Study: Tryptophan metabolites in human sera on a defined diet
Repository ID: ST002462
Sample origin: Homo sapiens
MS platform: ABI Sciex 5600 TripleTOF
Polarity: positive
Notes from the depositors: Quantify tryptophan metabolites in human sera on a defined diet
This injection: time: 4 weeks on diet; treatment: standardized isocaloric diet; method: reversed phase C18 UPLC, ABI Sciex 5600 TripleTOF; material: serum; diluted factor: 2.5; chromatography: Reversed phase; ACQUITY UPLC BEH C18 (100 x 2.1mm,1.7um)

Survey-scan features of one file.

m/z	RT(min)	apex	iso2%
305.191	17.83	2.4e2	-
153.142	17.83	2.3e2	-
121.111	17.83	2.2e2	-
341.128	17.83	2.2e2	-
151.161	17.83	2.2e2	-
184.187	17.83	2.2e2	-
165.103	17.83	2.2e2	-
123.126	17.83	2.1e2	-
191.200	17.83	1.9e2	-
114.100	17.83	1.8e2	-
378.369	17.83	1.8e2	-
441.345	17.83	1.8e2	-
135.128	17.83	1.8e2	-
286.663	17.83	1.7e2	-
161.134	17.83	1.6e2	-
205.105	17.83	1.5e2	-
195.121	17.83	1.4e2	-
165.179	17.83	1.4e2	-
128.118	17.83	1.3e2	-
391.880	17.83	1.3e2	-
177.180	17.83	1.2e2	-
125.105	17.83	1.1e2	-
277.243	17.83	1.1e2	-
142.135	17.83	7.7e1	-
167.195	17.83	6.6e1	-
67.033	17.86	4.3e2	-
53.016	17.86	2.7e2	-
52.021	17.86	2.6e2	-
55.045	17.86	2.2e2	-
489.406	17.86	1.5e2	-
391.376	17.86	1.1e2	-
285.533	17.86	5.3e1	-
376.360	17.90	1.8e2	-
421.376	17.90	9.8e1	-
285.185	17.90	9.8e1	-
479.387	17.94	2.0e2	-
419.358	17.94	1.0e2	-
350.290	17.94	9.3e1	-
221.174	18.02	1.2e2	-
235.192	18.02	1.2e2	-
413.369	18.02	8.6e1	-
371.397	18.02	6.3e1	-
395.374	18.02	5.1e1	-
207.159	18.02	4.4e1	-
457.402	18.06	1.3e2	-
379.200	18.06	1.2e2	-
299.288	18.06	4.9e1	-
353.338	18.09	2.9e2	-
491.429	18.09	1.8e2	-
435.400	18.09	8.1e1	-
356.843	18.09	4.7e1	-
214.200	18.13	9.1e1	-
236.194	18.13	8.6e1	-
408.296	18.13	7.8e1	-
407.792	18.13	7.1e1	-
223.191	18.13	6.2e1	-
99.976	18.13	6.1e1	-
385.875	18.13	5.6e1	-
143.971	18.13	4.9e1	-
115.973	18.13	4.8e1	-
393.376	18.13	4.5e1	-
399.355	18.13	4.4e1	-
279.121	18.13	3.2e1	-
443.376	18.17	7.5e1	-
493.440	18.17	5.8e1	-
295.182	18.17	4.6e1	-
351.341	18.17	4.5e1	-
215.147	18.17	3.8e1	-
67.033	18.21	3.9e2	-
52.021	18.21	2.1e2	-
367.377	18.21	9.4e1	-
315.289	18.21	8.2e1	-
401.809	18.21	6.8e1	-
300.175	18.21	5.6e1	-
398.886	18.21	5.2e1	-
383.833	18.21	4.1e1	-
69.998	18.21	2.9e1	-
373.311	18.21	2.8e1	-
336.162	18.21	2.2e1	-
53.016	18.29	2.6e2	-
424.824	18.29	5.6e1	-
92.043	18.29	5.3e1	-
280.189	18.29	4.3e1	-
447.388	18.32	1.1e2	-
319.298	18.32	9.3e1	-
242.307	18.32	4.7e1	-
310.272	18.32	4.7e1	-
123.055	18.32	2.7e1	-
356.834	18.36	4.2e1	-
309.237	18.36	3.4e1	-
265.276	18.40	1.9e2	-
379.323	18.40	1.2e2	-
467.421	18.40	6.3e1	-
299.326	18.40	2.6e1	-
225.207	18.44	4.8e2	-
337.204	18.44	4.6e2	49
211.190	18.44	3.8e2	-
197.173	18.44	3.8e2	-
193.176	18.44	3.3e2	-
185.171	18.44	3.2e2	-
207.194	18.44	3.0e2	-
183.154	18.44	3.0e2	-
179.160	18.44	3.0e2	-
139.159	18.44	2.6e2	-
111.126	18.44	2.6e2	-
165.143	18.44	2.3e2	-
97.108	18.44	2.3e2	-
171.154	18.44	2.2e2	-
157.137	18.44	2.1e2	-
221.248	18.44	2.0e2	-
352.330	18.44	1.8e2	-
153.178	18.44	1.6e2	-
167.158	18.44	1.6e2	-
384.366	18.44	1.5e2	-
153.141	18.44	1.4e2	-
181.176	18.44	1.4e2	-
151.125	18.44	1.3e2	-
149.147	18.44	1.3e2	-
340.328	18.44	1.2e2	-
95.092	18.44	1.2e2	-
147.130	18.44	1.0e2	-
143.119	18.44	1.0e2	-
135.129	18.44	9.6e1	-
155.119	18.44	9.5e1	-
139.123	18.44	9.3e1	-
83.091	18.44	9.3e1	-
165.178	18.44	8.7e1	-
109.109	18.44	8.0e1	-
197.209	18.44	7.8e1	-
121.111	18.44	7.6e1	-
129.101	18.44	7.3e1	-
81.075	18.44	7.1e1	-
92.689	18.44	5.7e1	-
111.089	18.44	3.9e1	-
123.091	18.44	3.9e1	-
97.072	18.44	3.5e1	-
56.015	18.44	3.5e1	-
115.085	18.44	3.1e1	-
325.247	18.48	3.7e2	-
125.143	18.48	2.6e2	-
161.146	18.48	1.5e2	-
497.401	18.48	1.3e2	-
299.292	18.48	1.2e2	-
167.195	18.48	8.9e1	-
467.410	18.48	8.3e1	-
107.093	18.48	5.9e1	-
125.116	18.48	5.8e1	-
124.097	18.52	3.1e2	-
393.243	18.52	1.2e2	-
378.368	18.52	9.2e1	-
393.336	18.52	8.0e1	-
313.174	18.52	7.0e1	-
296.327	18.52	6.1e1	-
255.257	18.52	4.7e1	-
366.414	18.55	9.6e1	-
253.242	18.55	3.9e1	-
275.190	18.55	3.0e1	-
264.296	18.59	4.0e2	-
342.237	18.59	1.6e2	-
487.416	18.59	9.3e1	-
367.344	18.59	7.9e1	-
199.115	18.59	6.9e1	-
267.149	18.59	3.5e1	-
323.184	18.59	3.3e1	-
52.008	18.59	2.7e1	-
164.159	18.63	7.6e1	-
457.403	18.63	4.5e1	-
122.106	18.67	7.8e2	-
371.307	18.67	3.9e2	-
344.827	18.67	3.0e2	-
108.089	18.67	2.8e2	-
380.294	18.67	1.3e2	-
185.095	18.67	1.2e2	-
136.124	18.67	1.2e2	-
357.840	18.67	1.1e2	-
322.297	18.67	1.1e2	-
257.201	18.67	7.9e1	-
363.322	18.67	7.1e1	-
54.036	18.67	6.8e1	-
187.078	18.67	5.8e1	-
225.207	18.67	5.7e1	-
280.289	18.67	5.5e1	-
401.811	18.67	5.4e1	-
424.830	18.67	5.2e1	-
236.262	18.67	4.5e1	-
308.328	18.71	4.2e2	-
391.378	18.71	1.2e2	-
392.384	18.71	1.1e2	-
496.470	18.71	1.1e2	-
367.375	18.71	1.1e2	-
219.196	18.71	9.0e1	-
393.331	18.71	8.1e1	-
430.356	18.71	7.8e1	-
273.196	18.71	7.5e1	-
372.359	18.71	6.7e1	-
167.050	18.71	6.3e1	-
291.299	18.71	6.3e1	-
413.825	18.71	4.9e1	-
340.209	18.71	4.2e1	-
150.041	18.71	3.8e1	-
150.141	18.75	1.3e2	-
167.086	18.75	1.1e2	-
236.191	18.75	9.1e1	-
495.462	18.75	9.0e1	-
126.971	18.75	6.4e1	-
399.349	18.75	5.7e1	-
235.154	18.75	3.0e1	-
393.338	18.78	1.3e2	-
381.291	18.78	9.7e1	-
368.427	18.78	8.2e1	-
407.392	18.78	5.5e1	-
420.362	18.78	3.7e1	-
445.423	18.78	2.9e1	-
357.846	18.82	2.4e2	-
391.820	18.82	1.6e2	-
165.106	18.82	6.3e1	-
383.333	18.82	5.9e1	-
241.279	18.82	5.5e1	-
51.013	18.82	5.4e1	-
429.368	18.82	4.7e1	-
226.975	18.82	4.3e1	-
293.166	18.82	3.7e1	-
102.135	18.82	3.6e1	-
403.827	18.86	5.7e1	-
356.839	18.86	3.2e1	-
315.211	18.90	5.8e1	-
221.176	18.90	5.7e1	-
182.979	18.90	3.7e1	-
105.962	18.90	3.4e1	-
339.377	18.94	6.2e1	-
341.303	18.94	4.6e1	-
55.045	19.05	2.1e2	-
441.346	19.05	1.7e2	-
229.167	19.05	7.1e1	-
367.336	19.05	6.4e1	-
188.072	19.05	5.3e1	-
139.999	19.05	4.1e1	-
163.124	19.05	2.6e1	-
296.327	19.09	7.1e2	-
319.228	19.09	6.0e2	-
431.437	19.09	5.7e2	-
409.801	19.09	5.6e2	-
221.197	19.09	5.6e2	-
392.330	19.09	5.5e2	-
371.358	19.09	5.4e2	-
390.816	19.09	4.8e2	-
184.091	19.09	4.7e2	-
398.385	19.09	4.5e2	-
250.203	19.09	4.4e2	-
209.174	19.09	4.2e2	-
404.831	19.09	3.9e2	-
430.425	19.09	3.7e2	-
384.368	19.09	3.6e2	-
337.206	19.09	3.5e2	-
385.377	19.09	3.5e2	-
386.806	19.09	3.3e2	-
299.326	19.09	3.2e2	-
429.422	19.09	3.1e2	-
403.819	19.09	2.9e2	-
266.201	19.09	2.9e2	-
397.374	19.09	2.9e2	-
362.344	19.09	2.9e2	-
387.306	19.09	2.9e2	-
173.149	19.09	2.9e2	-
410.813	19.09	2.8e2	-
244.215	19.09	2.7e2	-
425.832	19.09	2.5e2	-
423.815	19.09	2.3e2	-
370.300	19.09	2.2e2	-
191.161	19.09	2.1e2	-
401.308	19.09	2.1e2	-
400.812	19.09	2.1e2	-
449.411	19.09	2.0e2	-
467.424	19.09	2.0e2	-
415.319	19.09	2.0e2	-
368.356	19.09	2.0e2	-
349.223	19.09	1.9e2	-
303.249	19.09	1.8e2	-
301.173	19.09	1.8e2	-
356.335	19.09	1.8e2	-
350.333	19.09	1.8e2	-
235.192	19.09	1.7e2	-
193.177	19.09	1.7e2	-
313.309	19.09	1.7e2	-
195.121	19.09	1.7e2	-
425.328	19.09	1.6e2	-
198.204	19.09	1.6e2	-
351.326	19.09	1.6e2	-
422.812	19.09	1.5e2	-
489.407	19.09	1.5e2	-
378.869	19.09	1.4e2	-
381.321	19.09	1.4e2	-
300.176	19.09	1.4e2	-
407.795	19.09	1.3e2	-
264.296	19.09	1.3e2	-
355.109	19.09	1.2e2	-
113.141	19.09	1.2e2	-
321.241	19.09	1.2e2	-
256.290	19.09	1.1e2	-
275.193	19.09	1.1e2	-
163.164	19.09	1.1e2	-
386.376	19.09	1.1e2	-
405.374	19.09	1.0e2	-
175.164	19.09	9.8e1	-
385.322	19.09	9.6e1	-
372.142	19.09	9.6e1	-
361.316	19.09	9.4e1	-
262.279	19.09	8.0e1	-
144.009	19.09	7.8e1	-
295.223	19.09	7.6e1	-
427.295	19.09	6.8e1	-
406.297	19.09	6.7e1	-
121.113	19.09	4.9e1	-
258.125	19.09	4.4e1	-
208.190	19.13	2.9e2	-
211.190	19.13	2.1e2	-
424.826	19.13	1.1e2	-
126.972	19.13	9.7e1	-
220.202	19.13	7.5e1	-
397.801	19.13	6.0e1	-
209.099	19.13	5.6e1	-
145.967	19.13	4.8e1	-
283.291	19.13	4.2e1	-
369.235	19.13	3.7e1	-
149.145	19.13	3.3e1	-
91.020	19.17	2.9e1	-
217.127	19.21	2.2e2	-
97.961	19.21	6.9e1	-
239.261	19.21	6.8e1	-
158.169	19.21	3.3e1	-
234.114	19.24	1.4e2	-
220.134	19.24	1.4e2	-
313.179	19.24	1.2e2	-
171.116	19.24	7.5e1	-
241.275	19.24	5.9e1	-
257.199	19.24	5.6e1	-
193.140	19.24	3.8e1	-
65.969	19.28	2.0e1	-
132.075	19.36	2.1e1	-
167.050	19.36	1.7e1	-
123.107	19.44	4.8e1	-
111.089	19.44	3.1e1	-
72.992	19.44	2.2e1	-
62.986	19.44	2.1e1	-
144.994	19.51	3.5e1	-
335.162	19.55	2.7e2	-
158.017	19.55	2.5e2	-
132.014	19.55	2.3e2	-
118.095	19.55	2.0e2	-
239.112	19.55	2.0e2	-
142.978	19.55	1.8e2	-
391.328	19.55	1.5e2	-
279.121	19.55	1.5e2	-
219.195	19.55	1.4e2	-
173.095	19.55	1.4e2	-
413.309	19.55	1.4e2	-
138.977	19.55	1.3e2	-
181.102	19.55	1.2e2	-
145.047	19.55	1.2e2	-
130.019	19.55	1.0e2	-
125.996	19.55	9.8e1	-
283.314	19.55	8.2e1	-
219.918	19.55	7.2e1	-
258.912	19.55	6.3e1	-
135.127	19.55	5.1e1	-
88.019	19.55	4.6e1	-
105.962	19.55	4.5e1	-
111.052	19.55	3.1e1	-
122.028	19.55	2.9e1	-
145.966	19.55	2.4e1	-
88.117	19.55	2.3e1	-
159.980	19.59	6.9e1	-
182.002	19.59	4.7e1	-
85.948	19.59	4.2e1	-
83.003	19.59	3.3e1	-
72.085	19.59	1.9e1	-
52.008	19.59	1.9e1	-
113.045	19.67	2.1e1	-
96.668	19.82	3.0e1	-
355.108	19.93	6.0e1	-
